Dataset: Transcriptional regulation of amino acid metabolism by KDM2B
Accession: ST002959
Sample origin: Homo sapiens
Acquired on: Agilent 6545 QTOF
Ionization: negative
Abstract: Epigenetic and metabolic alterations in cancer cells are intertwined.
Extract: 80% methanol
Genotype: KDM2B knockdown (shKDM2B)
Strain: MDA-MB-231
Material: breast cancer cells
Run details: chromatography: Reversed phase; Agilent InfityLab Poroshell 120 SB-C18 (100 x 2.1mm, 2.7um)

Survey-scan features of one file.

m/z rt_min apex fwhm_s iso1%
368.9985 13.07 1.1e5 66 -
363.0076 13.07 9.6e4 166 -
304.2133 13.07 7.6e4 6 21
272.1867 13.07 5.0e4 6 -
317.0028 13.09 1.0e5 96 -
597.0189 13.09 3.7e4 17 -
318.1456 13.10 1.9e5 4 -
337.0095 13.11 1.1e5 4 -
223.1332 13.11 9.0e4 4 14
180.8987 13.11 5.2e4 18 -
229.1441 13.11 4.9e4 13 -
431.2279 13.12 3.3e5 4 22
247.0281 13.12 1.5e5 172 -
524.2433 13.12 5.5e4 4 27
581.0057 13.13 4.7e4 15 -
245.0013 13.16 8.9e4 5 -
224.9944 13.16 5.6e4 7 -
162.8380 13.17 2.2e5 122 -
374.9901 13.17 1.8e5 45 -
337.0289 13.17 1.1e5 4 -
350.9884 13.17 1.0e5 11 -
344.9974 13.17 9.2e4 79 -
541.0508 13.17 6.3e4 36 -
483.0081 13.18 1.8e5 130 -
338.9887 13.18 1.3e5 21 -
511.0400 13.18 1.1e5 82 -
472.2244 13.18 1.1e5 4 -
313.1479 13.18 6.5e4 13 -
310.9939 13.18 4.6e4 10 -
348.0599 13.18 4.1e4 123 -
455.0146 13.19 3.1e5 109 -
469.0291 13.19 3.1e5 104 15
437.2399 13.19 2.4e5 4 27
160.8407 13.19 2.4e5 41 -
465.0180 13.19 2.1e5 118 -
479.0331 13.19 1.5e5 105 -
529.0313 13.19 1.4e5 107 -
501.1884 13.19 9.3e4 6 27
350.0517 13.19 9.2e4 214 -
367.0013 13.19 8.7e4 7 -
525.0193 13.19 8.5e4 59 -
464.2770 13.19 5.1e4 4 -
488.2376 13.19 4.8e4 5 -
1170.7537 13.19 4.3e4 3 67
487.0201 13.21 3.0e5 105 17
473.0044 13.21 2.3e5 120 -
440.9979 13.21 2.2e5 101 -
501.0371 13.21 1.9e5 110 -
322.9932 13.21 1.6e5 37 -
515.0152 13.21 1.6e5 117 -
370.9947 13.21 1.4e5 80 15
421.0117 13.21 1.3e5 107 -
415.0022 13.21 1.2e5 5 -
485.0253 13.21 1.1e5 45 -
393.0179 13.21 9.8e4 91 -
406.9952 13.21 9.8e4 85 -
457.0309 13.21 9.5e4 97 -
535.0221 13.21 9.2e4 94 21
288.0344 13.21 7.6e4 261 -
591.0470 13.21 6.4e4 54 -
549.0190 13.21 5.2e4 4 -
506.0147 13.21 3.9e4 57 -
431.2281 13.22 3.4e5 5 24
417.0169 13.22 1.6e5 108 -
443.0144 13.22 1.1e5 116 -
255.1597 13.22 1.1e5 5 -
507.0280 13.22 8.6e4 139 -
180.9879 13.22 5.2e4 8 -
597.0377 13.22 4.2e4 8 -
435.0072 13.23 1.6e5 126 18
399.0259 13.23 1.1e5 6 -
337.0095 13.24 1.4e5 12 15
397.0111 13.24 1.2e5 56 -
493.0493 13.24 9.3e4 23 -
207.0460 13.24 8.0e4 28 -
326.9889 13.24 7.3e4 10 -
160.9755 13.24 5.7e4 11 -
329.2338 13.24 4.5e4 8 -
587.0361 13.24 4.3e4 50 -
497.0246 13.25 1.6e5 123 -
376.9851 13.25 1.2e5 9 -
334.9939 13.25 1.0e5 75 -
461.0442 13.25 9.5e4 76 -
559.0405 13.25 8.4e4 77 22
164.9264 13.25 5.7e4 23 -
573.0565 13.25 5.1e4 5 -
343.0002 13.26 1.4e5 62 -
531.0103 13.26 9.3e4 65 -
367.0192 13.26 8.8e4 5 -
331.0461 13.26 8.4e4 23 -
615.0282 13.26 4.0e4 42 -
230.0539 13.27 9.7e4 64 -
271.1916 13.27 9.1e4 6 15
332.0419 13.28 1.1e5 406 -
268.9856 13.28 7.9e4 5 -
187.0425 13.28 4.8e4 7 -
201.0219 13.28 4.3e4 44 -
333.0776 13.30 3.5e5 5 -
283.1012 13.30 2.2e5 6 -
521.0065 13.30 6.8e4 25 -
393.0631 13.31 1.8e5 4 23
264.9905 13.31 1.6e5 4 -
395.0134 13.31 8.5e4 8 -
377.0039 13.33 1.0e5 7 -
531.0279 13.34 7.7e4 2 -
331.0000 13.35 8.2e4 4 -
161.0445 13.35 5.5e4 11 -
269.0023 13.35 3.7e4 2 -
348.0875 13.36 2.6e5 5 -
301.1656 13.36 1.6e5 5 16
287.1864 13.36 5.1e4 8 -
394.0936 13.36 4.6e4 4 -
285.2071 13.37 1.0e5 12 -
187.1329 13.38 2.6e5 4 -
239.0592 13.38 4.8e4 14 -
243.1601 13.39 2.1e5 6 14
375.0070 13.39 1.1e5 10 -
142.9895 13.39 1.1e5 213 -
332.9983 13.39 8.6e4 34 -
327.0066 13.39 6.4e4 9 -
163.0388 13.39 5.8e4 17 -
266.1146 13.40 2.3e5 5 15
449.0241 13.40 1.5e5 101 -
329.1758 13.40 6.9e4 3 -
549.0376 13.40 6.5e4 6 -
269.1393 13.40 5.9e4 5 -
245.0016 13.40 5.3e4 10 -
223.1337 13.40 4.5e4 5 -
283.0006 13.41 4.9e4 72 -
581.0040 13.41 4.7e4 11 -
605.0246 13.41 4.2e4 31 -
349.0562 13.42 5.9e4 6 -
227.1283 13.42 5.5e4 4 -
485.0054 13.43 9.6e4 5 20
374.9897 13.45 1.2e5 5 -
338.9887 13.45 1.0e5 18 -
565.0126 13.45 9.2e4 26 -
461.0053 13.45 8.2e4 10 -
302.9872 13.45 7.3e4 7 -
501.2169 13.45 3.7e4 5 -
337.0094 13.47 9.8e4 29 20
287.0123 13.47 5.0e4 31 -
201.1127 13.47 4.4e4 3 -
429.0174 13.49 9.9e4 20 -
377.0038 13.49 8.8e4 3 16
287.1506 13.49 4.8e4 4 -
485.0241 13.50 9.8e4 6 -
394.9950 13.50 8.6e4 63 -
495.0090 13.50 8.1e4 13 -
393.0164 13.50 7.9e4 10 15
310.9939 13.50 4.1e4 4 -
396.9921 13.51 1.1e5 3 13
195.1381 13.51 4.5e4 5 -
243.1792 13.52 4.1e4 2 -
213.1491 13.53 9.1e4 6 -
625.0540 13.53 3.7e4 8 -
273.1711 13.54 7.3e4 5 -
311.0126 13.54 5.0e4 23 -
325.1484 13.55 1.3e5 11 22
380.9981 13.55 8.5e4 4 -
160.9755 13.55 5.7e4 18 -
180.9880 13.56 5.2e4 13 -
348.0599 13.56 4.5e4 62 -
623.0554 13.56 3.9e4 11 -
392.9980 13.57 7.8e4 14 -
355.0194 13.58 1.4e5 11 -
317.1966 13.58 5.1e4 5 -
243.1600 13.59 1.2e5 4 -
253.1448 13.59 4.4e4 6 -
301.2023 13.59 4.2e4 6 -
278.0518 13.59 3.7e4 6 -
259.1917 13.60 4.6e4 7 -
603.0479 13.61 4.6e4 41 -
299.0140 13.61 4.3e4 17 -
485.1929 13.62 1.6e5 6 28
531.0105 13.62 9.1e4 9 -
324.9899 13.62 6.8e4 38 -
439.0019 13.63 1.1e5 134 -
161.0445 13.63 5.5e4 8 -
573.0192 13.63 5.2e4 6 -
315.0072 13.63 5.1e4 13 -
547.0206 13.65 1.4e5 103 -
277.1811 13.65 6.8e4 6 18
349.0105 13.65 6.6e4 15 -
609.0386 13.65 6.6e4 84 -
659.0348 13.65 5.2e4 30 -
641.0459 13.65 5.1e4 54 -
215.1649 13.65 2.2e5 5 15
481.0307 13.65 1.2e5 12 -
377.0038 13.65 8.9e4 8 -
396.9925 13.65 8.2e4 5 -
575.0156 13.65 6.4e4 51 -
552.0366 13.65 3.7e4 59 -
355.1762 13.67 9.7e4 5 19
377.1585 13.67 4.2e4 4 -
519.0276 13.68 2.2e5 97 -
323.0139 13.68 1.3e5 15 -
397.0111 13.68 1.1e5 16 13
463.0022 13.68 8.7e4 27 -
313.1486 13.68 8.0e4 16 19
303.0561 13.68 7.8e4 239 -
505.0105 13.69 2.2e5 107 -
421.0107 13.69 1.2e5 58 -
565.0123 13.69 1.1e5 13 -
475.0210 13.69 1.1e5 112 15
543.0469 13.69 1.1e5 93 -
270.1715 13.69 9.8e4 4 -
539.0351 13.69 7.6e4 89 -
221.1538 13.69 4.1e4 3 -
243.1793 13.69 4.0e4 4 -
381.0164 13.70 7.4e4 12 -
613.0106 13.70 5.4e4 46 -
187.0425 13.71 6.5e4 29 -
467.0147 13.72 1.5e5 120 -
509.0243 13.72 9.8e4 80 -
595.0223 13.72 8.5e4 75 -
244.1372 13.72 8.5e4 8 -
194.0296 13.72 6.1e4 74 -
447.0272 13.73 1.2e5 15 -
237.1494 13.73 1.2e5 4 15
382.9954 13.73 9.2e4 8 -
339.0069 13.73 7.1e4 49 -
160.9754 13.73 5.4e4 16 -
312.9915 13.73 5.2e4 41 -
243.1597 13.75 4.3e4 7 -
495.0080 13.76 8.6e4 10 -
463.0021 13.76 8.4e4 24 -
471.0081 13.77 1.2e5 131 -
461.0046 13.77 9.1e4 16 -
599.0362 13.77 6.1e4 39 -
162.9815 13.77 5.8e4 6 -
401.0493 13.78 1.9e5 3 -
513.0367 13.78 8.7e4 11 -
607.0228 13.78 4.7e4 3 -
311.0129 13.78 3.7e4 10 -
503.0152 13.80 1.1e5 116 -
400.0523 13.80 6.7e4 6 -
627.0269 13.80 6.2e4 80 -
603.0082 13.80 4.0e4 7 -
442.0603 13.80 3.8e4 3 -
561.0364 13.81 1.2e5 101 -
415.0022 13.81 1.2e5 66 -
431.0137 13.81 9.2e4 75 -
545.0252 13.81 8.0e4 4 -
267.1601 13.81 5.4e4 5 -
579.0289 13.82 1.5e5 87 -
380.9973 13.82 8.7e4 15 -
245.0659 13.82 6.0e4 10 -
329.2339 13.82 5.7e4 4 -
425.0050 13.83 8.8e4 53 -
162.0423 13.84 4.0e4 86 -
396.9916 13.85 1.1e5 14 -
495.0284 13.85 9.2e4 5 -
316.9844 13.85 8.4e4 4 -
283.1916 13.86 1.2e5 12 22
392.9979 13.86 9.0e4 44 -
577.0315 13.86 8.9e4 111 -
427.0018 13.86 8.5e4 61 17
613.0090 13.86 5.4e4 9 -
164.9264 13.86 5.3e4 46 -
551.0323 13.87 1.8e5 81 -
533.0417 13.87 1.5e5 94 -
287.1864 13.87 1.5e5 3 -
490.9947 13.87 1.3e5 88 -
481.0307 13.87 1.1e5 34 -
477.0180 13.87 9.6e4 100 -
458.9897 13.87 9.4e4 97 -
429.0174 13.87 9.3e4 11 -
541.0301 13.87 8.3e4 48 -
383.0140 13.87 7.6e4 57 -
349.0559 13.87 6.4e4 20 -
575.0539 13.87 6.3e4 30 -
244.9851 13.87 6.2e4 5 -
591.0464 13.87 5.2e4 4 -
621.0396 13.87 5.0e4 71 -
293.0453 13.87 4.7e4 56 -
314.9881 13.87 4.7e4 24 -
295.0603 13.87 3.7e4 6 -
607.0609 13.88 5.3e4 12 -
307.1586 13.88 3.9e4 7 -
637.0308 13.88 3.8e4 12 -
360.9909 13.92 1.0e5 15 -
419.0328 13.92 1.0e5 10 -
518.1789 13.92 9.5e4 5 33
381.0168 13.92 8.6e4 9 -
180.9880 13.92 4.6e4 7 -
565.0125 13.93 1.2e5 10 -
322.9932 13.93 1.1e5 16 -
461.0046 13.93 9.8e4 52 16
355.0201 13.93 9.8e4 3 -
294.1099 13.93 6.3e4 2 -
520.0301 13.93 3.8e4 65 -
301.2023 13.95 5.2e4 9 -
187.1330 13.96 1.4e5 5 -
451.0389 13.96 1.2e5 20 -
623.0359 13.96 3.7e4 2 -
313.1487 13.97 2.5e5 5 17
553.0126 13.97 9.1e4 112 -
377.0039 13.97 7.6e4 39 -
337.0092 13.97 6.2e4 7 -
603.0475 13.97 4.5e4 5 -
162.9815 13.97 4.5e4 5 -
573.0003 13.98 5.3e4 12 -
677.0248 13.98 3.9e4 43 -
336.1459 13.99 4.0e4 4 -
287.2233 14.00 1.7e5 13 17
162.0187 14.00 1.2e5 5 -
355.0000 14.00 1.2e5 21 -
447.0076 14.00 1.1e5 45 20
463.0211 14.00 8.4e4 7 -
269.0036 14.00 3.9e4 45 -
635.0140 14.00 3.7e4 12 -
499.0203 14.01 1.2e5 108 -
511.0209 14.01 9.7e4 41 -
257.1760 14.01 8.8e4 4 21
303.2181 14.01 3.7e4 11 -
327.1641 14.02 1.8e5 12 17
575.0153 14.02 6.8e4 9 -
161.0445 14.02 5.4e4 17 -
570.0266 14.02 4.1e4 21 -
295.1555 14.03 5.9e4 4 -
673.0523 14.03 4.2e4 21 -
299.1867 14.04 1.2e5 6 18
417.0171 14.04 9.7e4 13 -
521.0047 14.04 9.3e4 99 -
457.0109 14.04 8.9e4 12 -
452.9987 14.05 1.3e5 68 -
269.1761 14.05 8.9e4 4 -
362.9883 14.06 4.4e4 5 -
513.0371 14.08 8.9e4 12 -
180.9879 14.08 4.8e4 7 -
287.0127 14.08 4.3e4 5 -
537.0180 14.09 2.2e5 88 -
523.0010 14.09 1.5e5 89 -
495.0077 14.09 1.0e5 8 -
429.0173 14.09 1.0e5 13 -
479.0143 14.09 9.0e4 19 -
559.0223 14.09 8.8e4 67 -
567.0272 14.09 8.5e4 47 -
557.0247 14.09 8.3e4 129 -
380.9978 14.09 7.9e4 5 -
607.0211 14.09 5.4e4 8 -
451.0025 14.10 9.9e4 14 -
430.9948 14.10 7.2e4 3 -
332.9984 14.10 5.2e4 5 -
641.0449 14.10 4.0e4 7 -
289.0733 14.11 7.4e4 53 -
589.0322 14.11 7.0e4 100 -
645.0183 14.11 4.5e4 48 -
583.0414 14.13 1.6e5 86 -
593.0449 14.13 7.9e4 74 -
382.9953 14.13 6.5e4 4 -
603.0077 14.13 5.3e4 17 -
397.0110 14.14 6.9e4 13 -
691.0424 14.14 4.1e4 33 -
265.1419 14.16 1.2e5 4 -
517.0118 14.16 1.2e5 101 -
419.0328 14.16 9.7e4 4 19
585.0185 14.16 7.2e4 101 -
595.0214 14.16 7.1e4 10 23
381.0174 14.16 6.4e4 49 -
623.0355 14.16 3.9e4 3 -
117.0179 14.17 2.1e5 766 -
346.1773 14.17 1.5e5 4 18
531.0278 14.17 1.2e5 85 -
649.0332 14.17 4.2e4 58 -
409.1075 14.17 4.0e4 3 -
703.0417 14.17 3.7e4 14 -
457.0102 14.18 1.0e5 48 -
527.0145 14.18 9.3e4 79 -
525.0177 14.18 8.9e4 67 -
385.0109 14.18 6.2e4 5 -
607.0229 14.18 6.0e4 3 -
671.0355 14.18 3.8e4 45 -
424.1189 14.19 3.1e5 5 30
591.0280 14.19 6.5e4 80 -
565.0496 14.20 1.4e5 65 23
575.0153 14.20 8.1e4 8 -
645.0384 14.20 4.7e4 8 -
631.0433 14.20 4.0e4 35 -
569.0241 14.21 1.9e5 88 -
587.0138 14.21 1.3e5 95 -
488.9988 14.21 9.3e4 118 -
263.1649 14.21 8.7e4 4 -
428.9984 14.21 7.9e4 54 -
613.0316 14.21 6.8e4 75 -
470.1242 14.21 4.7e4 3 -
493.0112 14.22 9.6e4 99 -
463.0015 14.22 7.6e4 7 -
653.0459 14.22 4.3e4 53 -
555.0071 14.23 1.5e5 88 -
597.0179 14.23 1.1e5 91 -
539.0154 14.23 6.6e4 7 -
625.0524 14.23 5.9e4 77 -
607.0608 14.23 5.2e4 5 -
285.2071 14.24 9.2e4 7 19
380.9969 14.24 6.8e4 14 -
300.9917 14.25 4.8e4 19 -
315.0079 14.25 4.0e4 6 -
631.0218 14.26 5.6e4 9 -
